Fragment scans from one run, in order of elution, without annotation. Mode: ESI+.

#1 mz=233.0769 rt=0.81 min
105.0163   9
180.0267   15
215.0110   14
233.0767   100

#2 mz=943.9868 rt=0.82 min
415.9095   6
500.9003   4
520.8911   6
545.9106   4
545.9425   11
663.3134   8
770.1119   3
862.1334   6
886.9349   10
901.9705   7
943.9728   100

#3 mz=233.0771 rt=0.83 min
152.2727   4
233.0809   100

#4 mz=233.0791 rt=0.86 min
130.9064   37
208.8642   100

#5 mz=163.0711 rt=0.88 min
102.0449   8
105.0354   100

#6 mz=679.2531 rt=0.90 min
116.0463   1
225.1603   1
283.0278   1
331.1548   2
336.9876   3
337.1027   47
338.0444   2
338.0824   3
338.1118   9
339.0498   1
339.0735   1
339.1032   2
355.9896   2
364.9760   1
365.1356   100
366.1420   23
366.7462   1
367.1360   3

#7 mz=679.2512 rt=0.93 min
164.0704   2
213.0215   1
215.0084   1
243.0236   1
311.0742   1
337.1039   56
338.0843   7
338.1111   9
339.1144   2
340.2328   1
340.9975   1
365.1352   100
366.0730   2
366.1412   26
367.1440   5
425.2577   2
485.0853   1
661.5983   2

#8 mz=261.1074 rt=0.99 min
140.9878   90
196.9434   100
203.0499   45
243.0564   85
256.9706   82

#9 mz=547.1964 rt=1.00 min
113.9642   5
195.0921   6
232.9969   5
233.0506   12
233.0765   28
233.1163   4
234.0905   5
336.9967   4
337.0231   13
337.1056   100
338.0252   4
338.0674   8
338.1076   23
339.1096   8
417.0878   4
433.9492   4
516.9189   4
526.9822   5

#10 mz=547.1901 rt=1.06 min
160.9929   4
176.9682   3
204.0656   3
233.0788   18
253.9868   3
281.1079   2
336.0864   3
336.9937   6
337.0371   4
337.1031   100
338.1011   18
339.1135   3
340.1109   3
340.2253   4
365.1219   3
469.1856   3
512.1526   3
545.1165   3

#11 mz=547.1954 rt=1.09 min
178.9913   3
227.9165   3
233.0828   13
235.0647   3
256.9697   3
277.0493   4
312.1820   3
322.2189   4
322.9322   3
337.0280   18
337.1055   100
338.1022   24
339.0859   3
339.1096   3
339.2075   3
365.0702   3
365.1451   5
508.3118   3

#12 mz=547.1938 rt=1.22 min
184.9059   3
203.1782   5
222.8243   6
233.0685   11
234.0865   4
337.0227   3
337.1021   100
338.0769   5
338.1106   21
339.1081   5
339.2000   2
445.2298   3
461.2368   4
506.2934   2
511.1742   3
519.2972   7
529.2763   3
545.3547   4

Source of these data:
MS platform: maXis
Sample: method: reverse phase C18, positive ESI, maXis II; run type: pooled QC
Project: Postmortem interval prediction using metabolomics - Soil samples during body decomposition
